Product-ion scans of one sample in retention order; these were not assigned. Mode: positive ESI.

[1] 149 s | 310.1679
- +++, above 50% of base peak: 104.0510
- ++, 10-50%: 217.1321 244.1647
- +, below 10%: 101.1125 173.0093 211.1469 224.1051 227.1342 245.1256 248.0672

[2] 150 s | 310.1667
- +++, above 50% of base peak: 104.0514
- ++, 10-50%: 106.0474 129.0975 229.0967 244.1647
- +, below 10%: 130.0841 157.0186 245.1268 246.1856 301.8841

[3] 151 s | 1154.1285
- +++, above 50% of base peak: 943.9901
- ++, 10-50%: 430.0478 527.1602 945.0023
- +, below 10%: 223.0877 233.1152 351.1861 366.1500 537.1663 849.2847

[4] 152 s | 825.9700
- +++, above 50% of base peak: 825.9689
- ++, 10-50%: 245.9008 357.9002 581.9230 693.9435 711.9486
- +, below 10%: 275.9063 468.9308 822.9350 823.0230

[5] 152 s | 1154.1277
- +++, above 50% of base peak: 943.9814
- ++, 10-50%: 944.9928 945.9977
- +, below 10%: 233.1245 331.1998 359.1935 555.0883 781.0648 889.1964 948.4124

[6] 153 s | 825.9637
- +++, above 50% of base peak: 825.9673
- ++, 10-50%: 263.9043
- +, below 10%: 134.9956 267.1210 377.9127 424.0007 462.0268 544.1307 582.9271 603.9898

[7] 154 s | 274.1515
- +++, above 50% of base peak: 233.1259
- ++, 10-50%: 228.1369 232.9825 234.1301 251.1138 256.1638
- +, below 10%: 232.9166 268.1675

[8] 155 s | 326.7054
- +++, above 50% of base peak: 185.1648 244.1286
- ++, 10-50%: 115.0950 116.0652 169.1336 185.1257 197.1249 213.1573 245.1312 310.2180

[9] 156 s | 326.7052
- +++, above 50% of base peak: 244.1288
- ++, 10-50%: 120.0647 185.1617 186.1605 197.1355 213.1588 227.1053 244.0920 245.1329 310.2094

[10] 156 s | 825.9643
- +++, above 50% of base peak: 825.9629
- ++, 10-50%: 247.8914 250.9139 254.9262 469.9028
- +, below 10%: 211.1394 245.8954 251.1227 449.9254 471.9035

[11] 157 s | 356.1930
- +++, above 50% of base peak: 356.1933
- ++, 10-50%: 223.0539 271.1385 272.1468
- +, below 10%: 116.0628 175.0730 183.1469 193.1106 284.0755 285.1151

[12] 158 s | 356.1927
- +++, above 50% of base peak: 356.1944
- ++, 10-50%: 211.0993 236.1440 247.0603 313.1015
- +, below 10%: 170.0588 234.1275 299.1374 354.1132 354.1902

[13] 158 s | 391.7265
- +++, above 50% of base peak: 200.1396
- ++, 10-50%: 119.0781 147.0718 183.1501 228.1385 248.1189 280.1997 308.2007 309.2017 329.0895

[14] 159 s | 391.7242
- +++, above 50% of base peak: 200.1369
- ++, 10-50%: 98.0592 147.0754 167.1205 195.1092 228.1167 228.1392 248.1222 249.1284 329.0782

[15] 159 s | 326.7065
- +++, above 50% of base peak: 213.1598 244.1253
- ++, 10-50%: 130.0496 169.1282 185.1653 211.1508 245.1376 246.1465 267.9471 309.2401

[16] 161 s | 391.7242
- +++, above 50% of base peak: 200.1397 228.1355
- ++, 10-50%: 130.0430 147.0761 155.1181 170.0485 183.1450 248.1213 294.1888 308.1991

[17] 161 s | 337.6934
- +++, above 50% of base peak: 185.1665 197.1194 213.1603 290.1714 334.1751
- ++, 10-50%: 169.0593 183.1520 213.0143 213.0914 292.1279

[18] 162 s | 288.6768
- +++, above 50% of base peak: 116.0714
- ++, 10-50%: 110.0710 120.0800 184.1397 211.1455 223.1551 228.1658 231.1967 251.1501

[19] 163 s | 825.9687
- +++, above 50% of base peak: 825.9611
- ++, 10-50%: 581.9292
- +, below 10%: 181.1078 253.9446 434.9530 449.9018 561.9080 563.9675 579.9297 661.6224

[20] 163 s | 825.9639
- +++, above 50% of base peak: 825.9545
- ++, 10-50%: 245.8898 263.9100 335.9023 561.4999 581.9061 583.8996 674.1084 693.9495 783.4824

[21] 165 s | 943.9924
- +++, above 50% of base peak: 943.9796
- ++, 10-50%: 109.0743 218.1247 247.9326 259.0350 337.2097 514.2682 748.3383 826.3780 941.5070

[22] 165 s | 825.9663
- +++, above 50% of base peak: 825.9630
- +, below 10%: 227.9211 245.9027 247.8852 295.9179 309.9011 436.9337 469.9190 695.9869 711.9474

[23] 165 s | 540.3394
- +++, above 50% of base peak: 211.1434 427.2572
- ++, 10-50%: 155.9897 221.0998 226.1144 330.2050 368.9621 428.2593 489.2406 507.5097

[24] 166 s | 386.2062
- +++, above 50% of base peak: 243.1447 289.1567 386.2114
- ++, 10-50%: 96.0806 146.0872 147.1015 229.1059 244.1497 266.1846 299.0403

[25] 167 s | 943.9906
- +++, above 50% of base peak: 943.9862
- ++, 10-50%: 380.1563
- +, below 10%: 399.0939 414.1978 459.0076 500.6022 591.2859 732.2883 881.9597 941.7521

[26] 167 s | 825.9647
- +++, above 50% of base peak: 825.9656
- ++, 10-50%: 250.1610 693.9395
- +, below 10%: 216.9540 245.8892 269.9294 469.9348 581.9979 789.9812 823.0260

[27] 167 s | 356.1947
- +++, above 50% of base peak: 356.1942
- ++, 10-50%: 86.0997 121.0778 224.0904 267.9908 271.1424 273.1490 315.1247 354.1795
- +, below 10%: 312.2051

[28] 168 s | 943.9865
- +++, above 50% of base peak: 302.8386 316.1531 322.0943 436.2690 449.2000 455.9468 641.1866 677.9717 744.3011 816.3964

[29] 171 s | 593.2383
- +++, above 50% of base peak: 593.2366
- ++, 10-50%: 129.1054 227.1002 277.0581 364.2544 394.1888 418.9569 448.5250 536.2612 590.3289

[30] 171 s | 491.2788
- +++, above 50% of base peak: 245.1293
- ++, 10-50%: 246.1352
- +, below 10%: 116.0553 116.0720 200.1387 217.1106 235.1321 277.0548 288.1119 406.4125

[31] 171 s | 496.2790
- +++, above 50% of base peak: 351.2026 379.1919
- ++, 10-50%: 183.1388 195.1406 245.1301 263.1508 266.1136 352.1940 352.2259 417.2138

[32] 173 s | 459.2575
- +++, above 50% of base peak: 459.2506
- ++, 10-50%: 104.0537 133.0376 150.0570 169.1279 176.0817 294.1024 296.1683 322.1724 360.1938

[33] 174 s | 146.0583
- +++, above 50% of base peak: 118.0653 146.0617

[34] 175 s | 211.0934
- +++, above 50% of base peak: 211.0904
- ++, 10-50%: 114.0882 205.0566

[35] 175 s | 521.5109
- +++, above 50% of base peak: 110.0698 217.1337
- ++, 10-50%: 120.0816 197.0815 261.1225 264.1440 321.9303 360.1866 454.9251 473.2698

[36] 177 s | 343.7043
- +++, above 50% of base peak: 229.1539
- ++, 10-50%: 197.1049 214.1304 278.1576 311.1768
- +, below 10%: 112.0891 120.0836 142.0989 181.0514 230.1576

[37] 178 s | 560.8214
- +++, above 50% of base peak: 147.0723 248.1209 555.3152
- ++, 10-50%: 166.0860 183.1527 230.1091 294.1472 453.2469 556.3257 557.3220

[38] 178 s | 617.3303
- +++, above 50% of base peak: 316.1898 617.3298
- ++, 10-50%: 183.1505 226.1188 257.1281 284.1303 317.1836 399.1961 463.2587 577.2142

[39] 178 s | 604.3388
- +++, above 50% of base peak: 555.3162
- ++, 10-50%: 147.0766 173.1303 226.1155 248.1237 340.1657 556.3129 557.3129
- +, below 10%: 391.2432 453.2409

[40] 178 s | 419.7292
- +++, above 50% of base peak: 230.1138
- ++, 10-50%: 183.1445 213.0802 365.2101
- +, below 10%: 84.9610 245.1289 263.1400 337.2214 344.1413 399.2042

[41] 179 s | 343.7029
- +++, above 50% of base peak: 229.1549
- ++, 10-50%: 214.1293 230.1603
- +, below 10%: 86.0924 127.0854 169.1058 186.1311 197.1019 215.1364 217.1328

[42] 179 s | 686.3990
- +++, above 50% of base peak: 686.4023
- ++, 10-50%: 169.1063 229.1521 413.2362
- +, below 10%: 211.1477 235.1202 244.1321 266.1270 573.3038 670.3770

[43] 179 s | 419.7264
- +++, above 50% of base peak: 230.1134
- ++, 10-50%: 155.0814 231.1102 240.1671 399.1947
- +, below 10%: 213.0819 245.1228 252.1390 337.2324 365.2284

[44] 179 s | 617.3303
- +++, above 50% of base peak: 316.1848 617.3304
- ++, 10-50%: 155.0784 183.1469 201.1242 211.1414 317.1835 399.2021 515.2791 577.2963

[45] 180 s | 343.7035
- +++, above 50% of base peak: 229.1517
- ++, 10-50%: 116.0676 183.1577 214.1237 246.1331 310.1464
- +, below 10%: 170.1112 217.1277 219.2144 311.1742

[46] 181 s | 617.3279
- +++, above 50% of base peak: 173.1261 248.1219 316.1861 340.1573 617.3247
- ++, 10-50%: 183.1486 198.1276 341.1677 447.2309 578.2961

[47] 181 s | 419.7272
- +++, above 50% of base peak: 230.1140
- ++, 10-50%: 133.0342 133.0596 202.8974 231.1224 239.1414 254.1483 269.1599 365.2248 410.7233

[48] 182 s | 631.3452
- +++, above 50% of base peak: 183.1487 330.2010 631.3502
- ++, 10-50%: 172.1116 198.1203 211.1458 230.1151 233.1456 431.2236 455.2703

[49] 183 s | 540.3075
- +++, above 50% of base peak: 215.1378
- ++, 10-50%: 200.1402 201.1386 216.1376 216.1530 228.1337 316.1785
- +, below 10%: 325.1903 328.1580 494.2817

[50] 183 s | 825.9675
- +++, above 50% of base peak: 825.9645
- ++, 10-50%: 249.9297 263.8958 266.9333 486.1515 523.2391 583.9288 690.0294 693.9304
- +, below 10%: 360.9090

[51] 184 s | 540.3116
- +++, above 50% of base peak: 200.1412 215.1388 427.2551
- ++, 10-50%: 213.1295 216.1404 228.1355 233.1519 340.1618 535.3169 540.3130

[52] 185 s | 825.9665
- +++, above 50% of base peak: 825.9641
- ++, 10-50%: 155.0736 245.8899 263.9095
- +, below 10%: 227.9194 278.1566 328.6661 500.2421 561.9226 712.4021

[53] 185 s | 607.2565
- +++, above 50% of base peak: 555.3140 556.3210 607.2554
- ++, 10-50%: 116.0928 226.1187 248.1286 340.1648 409.2480 458.2501 557.3135

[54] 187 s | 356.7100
- +++, above 50% of base peak: 229.1537 240.1469
- ++, 10-50%: 140.0841 154.1082 183.1261 209.0895 217.1342 223.1189 230.1501 268.1444

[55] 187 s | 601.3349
- +++, above 50% of base peak: 601.3336
- ++, 10-50%: 127.0895 155.0852 183.1472 196.1158 256.1479 277.1668 284.1419 300.1884 301.1959

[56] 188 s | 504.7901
- +++, above 50% of base peak: 230.1147
- ++, 10-50%: 213.0928 217.9381 223.1563 226.1118 226.9096 294.1831 429.1955 463.2067 502.1431

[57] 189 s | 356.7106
- +++, above 50% of base peak: 229.1552
- ++, 10-50%: 240.1441
- +, below 10%: 115.0848 163.0877 180.1129 181.0932 212.1454 217.1335 230.1560 241.1540

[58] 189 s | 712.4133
- +++, above 50% of base peak: 712.4131
- ++, 10-50%: 155.9550 217.0842 223.1080 300.1282 428.2165 599.3144 695.4031
- +, below 10%: 186.1268 229.1535

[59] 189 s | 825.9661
- +++, above 50% of base peak: 825.9724
- ++, 10-50%: 183.8970 266.8883 337.9000 357.9018 377.1834 403.9458 556.3681 559.7826 581.9290

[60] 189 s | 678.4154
- +++, above 50% of base peak: 244.1251 678.4072
- ++, 10-50%: 169.1342 181.1030 294.1095 300.1301 304.0408 324.1716 469.2071 599.3530

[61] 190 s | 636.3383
- +++, above 50% of base peak: 233.1283 261.1230 376.1844 636.3463
- ++, 10-50%: 233.1623 234.1320 261.1561 262.1288 279.1335 521.2742

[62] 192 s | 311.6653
- +++, above 50% of base peak: 116.0690
- ++, 10-50%: 86.0930 217.1349 232.9363 235.1461 245.1283 246.1115 263.1361 272.0698 273.1475

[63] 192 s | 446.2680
- +++, above 50% of base peak: 326.2069 327.2117
- ++, 10-50%: 166.0914 226.1204 229.1543 230.1563 258.1661 311.1726 409.2295 425.2784

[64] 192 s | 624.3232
- +++, above 50% of base peak: 360.1930 622.0270
- ++, 10-50%: 217.1322 218.1373 235.1464 245.1248 263.1381 361.1913 507.2559 622.3258

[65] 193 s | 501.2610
- +++, above 50% of base peak: 230.1130
- ++, 10-50%: 173.1260 213.0832 231.1146 252.1372 348.1848
- +, below 10%: 195.1087 245.1267 326.2078 476.2213

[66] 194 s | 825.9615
- +++, above 50% of base peak: 825.9610
- ++, 10-50%: 267.8958 339.9238 355.9037 568.2416
- +, below 10%: 205.1324 263.9039 331.1521 358.8876 581.9309

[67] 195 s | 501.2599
- +++, above 50% of base peak: 230.1140
- ++, 10-50%: 173.1305 201.1203 213.0791 231.1205 326.2008
- +, below 10%: 183.1484 215.1409 341.1630 348.1914

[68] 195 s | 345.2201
- +++, above 50% of base peak: 223.1542 229.1538
- ++, 10-50%: 110.0688 178.1313 183.1440 230.1590 251.1511 252.1565
- +, below 10%: 302.1902 345.2192

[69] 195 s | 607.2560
- +++, above 50% of base peak: 607.2520
- ++, 10-50%: 132.0762 166.0563 183.1336 235.1514 266.1242 296.1945 330.1928 440.2383 604.3481

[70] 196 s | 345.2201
- +++, above 50% of base peak: 229.1545 251.1509
- ++, 10-50%: 110.0719 223.1518 230.1563
- +, below 10%: 86.0979 178.1400 229.1176 231.1554 252.1471

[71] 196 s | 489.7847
- +++, above 50% of base peak: 326.2076
- ++, 10-50%: 115.0867 173.1290 201.1234 226.1157 229.1517 327.2132 340.1641 341.1563 453.2440

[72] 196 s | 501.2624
- +++, above 50% of base peak: 230.1132
- ++, 10-50%: 173.1201 184.0751 201.1349 215.1310 226.1181 229.1520 340.1578 348.1985 360.1255

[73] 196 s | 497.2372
- +++, above 50% of base peak: 116.0726
- ++, 10-50%: 116.0497 136.0758 233.1248 249.0955 262.0985 367.8684 385.1802 395.1619 477.1914

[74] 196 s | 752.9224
- +++, above 50% of base peak: 215.1357 653.3561
- ++, 10-50%: 198.1237 216.1409 226.1205 340.1636 453.2267 635.3660 636.3343 654.3625

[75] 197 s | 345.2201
- +++, above 50% of base peak: 229.1536
- ++, 10-50%: 110.0709 223.1537 230.1602 251.1483
- +, below 10%: 178.1349 211.1450 229.1152 231.1614 252.1583

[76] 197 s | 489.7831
- +++, above 50% of base peak: 326.2067
- ++, 10-50%: 173.1254 201.1263 226.1139 229.1588 230.1619 327.2010 340.1561 341.1623 453.2445

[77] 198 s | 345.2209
- +++, above 50% of base peak: 223.1566 229.1550
- ++, 10-50%: 110.0712 123.0372 182.0806 230.1606 251.1523 252.1548 319.2195
- +, below 10%: 248.1436

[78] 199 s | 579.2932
- +++, above 50% of base peak: 229.1556
- ++, 10-50%: 230.1596 440.2516
- +, below 10%: 86.0982 169.1038 235.1093 314.1449 332.1465 441.2554 516.2067

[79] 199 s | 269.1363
- +++, above 50% of base peak: 269.1336
- ++, 10-50%: 227.1770
- +, below 10%: 201.0030 215.2399 225.9141 247.0741

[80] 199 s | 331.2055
- +++, above 50% of base peak: 331.2091
- ++, 10-50%: 166.0881 169.0965 187.0789 229.0860 247.2272 277.1056 309.0143
- +, below 10%: 116.0682 183.1535

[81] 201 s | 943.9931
- +++, above 50% of base peak: 943.9917
- ++, 10-50%: 239.0675 342.1838 347.1382 437.1165 552.7739 566.7098 692.7336
- +, below 10%: 484.8990 576.1154

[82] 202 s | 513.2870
- +++, above 50% of base peak: 245.1117
- ++, 10-50%: 171.1461 199.1409 342.1797 456.2655
- +, below 10%: 120.0790 172.1499 217.1340 358.2093 455.2642

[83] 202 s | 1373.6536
- +++, above 50% of base peak: 1373.6627
- ++, 10-50%: 229.1501 440.2582 516.2081 534.2135 594.3359 629.3039 821.3299 934.4161 935.4220

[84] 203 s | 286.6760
- +++, above 50% of base peak: 86.0980 120.0794 132.0992 169.1362 197.1259
- ++, 10-50%: 174.1033 203.1489 217.1299 245.1287 274.0030

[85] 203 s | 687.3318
- +++, above 50% of base peak: 229.1538 440.2486
- ++, 10-50%: 183.1495 230.1556 288.1080 326.1736 441.2486 516.2012 534.2157 619.2709

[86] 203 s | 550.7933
- +++, above 50% of base peak: 230.1117
- ++, 10-50%: 155.0808 217.1315 231.1208 235.1419 245.1347 337.2170 360.1958 365.2134
- +, below 10%: 263.1335

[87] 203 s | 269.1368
- +++, above 50% of base peak: 269.1346
- ++, 10-50%: 97.0630 111.1108 228.1783 251.0368

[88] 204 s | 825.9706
- +++, above 50% of base peak: 183.9493 264.9056 357.9086 519.2449
- ++, 10-50%: 205.0977 245.1262 339.9159 427.9237 519.8117 582.9083

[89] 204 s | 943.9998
- +++, above 50% of base peak: 235.1301 253.1339 319.0380 472.0001 477.1578 684.2206 724.3243 801.3492 912.1838 940.6120

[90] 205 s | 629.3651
- +++, above 50% of base peak: 328.2218 629.3726
- ++, 10-50%: 155.0763 183.1433 211.1394 212.1009 229.1539 284.1351 329.2315 476.3104

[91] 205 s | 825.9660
- +++, above 50% of base peak: 825.9765
- ++, 10-50%: 235.9767 243.8972 245.8830 320.9238 581.9320
- +, below 10%: 251.9280 373.1284 427.2001 693.9655

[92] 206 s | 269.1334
- +++, above 50% of base peak: 269.1341
- ++, 10-50%: 203.0654 234.1104
- +, below 10%: 170.1959 191.1355 248.9943

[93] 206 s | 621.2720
- +++, above 50% of base peak: 621.2707
- ++, 10-50%: 393.9590 455.9911 477.9815 539.9949
- +, below 10%: 229.9214 246.9229 290.0000 345.1654 475.9957

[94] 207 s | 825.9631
- +++, above 50% of base peak: 825.9597
- ++, 10-50%: 245.9037 357.9057
- +, below 10%: 230.1104 247.8915 337.9034 355.9111 370.2157 467.9369 689.2576

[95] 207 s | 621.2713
- +++, above 50% of base peak: 540.0074 621.2653
- ++, 10-50%: 207.9558 229.9252 245.9365 269.9467 272.9480 289.9467 314.9585 393.9694

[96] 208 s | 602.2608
- +++, above 50% of base peak: 360.1862
- ++, 10-50%: 167.0797 217.1194 217.1334 245.1167 263.1403 361.1841 387.1698 487.2012 542.1083

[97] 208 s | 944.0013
- +++, above 50% of base peak: 943.9941
- ++, 10-50%: 213.1232 245.9398 377.0240
- +, below 10%: 195.1183 312.1935 395.2654 412.2497 537.2914 579.2932

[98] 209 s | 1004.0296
- +++, above 50% of base peak: 943.9852
- ++, 10-50%: 132.9863 257.0742 281.1827 300.1944 358.2097 363.2207 370.1468 824.7805 944.9207

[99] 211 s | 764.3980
- +++, above 50% of base peak: 244.1287
- ++, 10-50%: 147.0770 235.1378 245.1291 316.1770 386.1723 432.2453 507.2606 528.1957 656.3265

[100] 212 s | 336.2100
- +++, above 50% of base peak: 120.0810 132.1016 171.1481 199.1435
- ++, 10-50%: 86.0967 126.0550 195.1107 217.1351 296.1941 314.1875

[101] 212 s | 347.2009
- +++, above 50% of base peak: 171.1474 199.1419
- ++, 10-50%: 334.1665
- +, below 10%: 120.0823 188.0667 200.1585 221.1248 245.1257 279.1749 336.1588

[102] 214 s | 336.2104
- +++, above 50% of base peak: 120.0810 132.1004 171.1488
- ++, 10-50%: 86.0954 195.1139 199.1425 217.1350 279.1683 296.1949 314.1853

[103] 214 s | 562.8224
- +++, above 50% of base peak: 199.1430 344.1837
- ++, 10-50%: 118.0866 171.1491 199.1056 217.1360 227.1022 245.1240 345.1855 472.2394

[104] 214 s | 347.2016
- +++, above 50% of base peak: 171.1469 199.1437
- ++, 10-50%: 172.1536 235.1050 260.9330 336.1661
- +, below 10%: 125.0297 172.1113 172.1359 285.1198

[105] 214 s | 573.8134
- +++, above 50% of base peak: 171.1478 199.1405
- ++, 10-50%: 87.1005 103.0393 126.0556 199.1797 342.1751 475.2486 480.2652 509.2398

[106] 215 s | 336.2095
- +++, above 50% of base peak: 86.0963 120.0825 132.1034
- ++, 10-50%: 126.0527 171.1476 195.1207 199.1482 217.1311 279.1738 314.1872

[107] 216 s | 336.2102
- +++, above 50% of base peak: 86.0959 132.1023 171.1486
- ++, 10-50%: 120.0822 133.1046 199.1412 279.1737 297.1913 314.1931 334.2894

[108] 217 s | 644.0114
- +++, above 50% of base peak: 342.2376 644.0038
- ++, 10-50%: 86.0983 183.1507 184.1566 215.1228 229.1488 243.0918 244.1226 360.1939

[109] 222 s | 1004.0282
- +++, above 50% of base peak: 944.0139
- ++, 10-50%: 175.0561 432.6672 653.3528 945.0143
- +, below 10%: 356.1713 398.1988 492.2332 943.8228 945.0651

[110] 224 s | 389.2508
- +++, above 50% of base peak: 149.0184 173.1018 231.1380 387.2393
- ++, 10-50%: 230.1661 338.8882 341.3260

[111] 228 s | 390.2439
- +++, above 50% of base peak: 188.1407
- ++, 10-50%: 181.0703 229.9305 231.1352 246.1695 271.1115 273.1525 277.1602 291.1656 372.2274

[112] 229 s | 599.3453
- +++, above 50% of base peak: 473.2756
- ++, 10-50%: 197.1267 230.1134 296.1918 331.1577 376.2242 474.2780 572.3386
- +, below 10%: 279.1640 475.2807

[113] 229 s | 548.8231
- +++, above 50% of base peak: 473.2753
- ++, 10-50%: 195.1111 197.1369 212.1037 229.9182 230.1175 245.1274 296.1979 376.2199 474.2787

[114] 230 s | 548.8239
- +++, above 50% of base peak: 473.2727
- ++, 10-50%: 133.9688 140.0690 184.1100 197.1278 279.1631 315.1864 376.2162 474.2696 525.3098

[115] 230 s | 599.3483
- +++, above 50% of base peak: 473.2816
- ++, 10-50%: 169.1315 170.1380 217.1268 230.1114 245.1235 279.1731 331.1620 342.1806 474.2671

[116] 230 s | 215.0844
- +++, above 50% of base peak: 215.0818
- ++, 10-50%: 159.0179 167.9468 188.0094

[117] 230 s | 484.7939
- +++, above 50% of base peak: 132.1006 397.2477 473.2690
- ++, 10-50%: 86.0960 197.1291 199.1108 296.1967 298.1751 369.2527 478.2987

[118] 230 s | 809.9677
- +++, above 50% of base peak: 360.1905
- ++, 10-50%: 263.1372 361.1985 459.2571
- +, below 10%: 169.1045 197.1213 308.1941 362.1957 535.3241 638.3415

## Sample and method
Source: Staphylococcus aureus
Instrument: maXis
Preparation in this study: Extraction with 50/50 ethyl acetate/methanol, cleanup on Oasis HLB SPE cartridges (30 mg), LC-MS/MS on a maXis instrument.
Clinical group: atopic dermatitis
Extract: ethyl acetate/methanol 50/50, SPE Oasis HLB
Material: bacterial isolate extract
Title: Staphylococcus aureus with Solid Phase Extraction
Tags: metabolomics, LC-MS
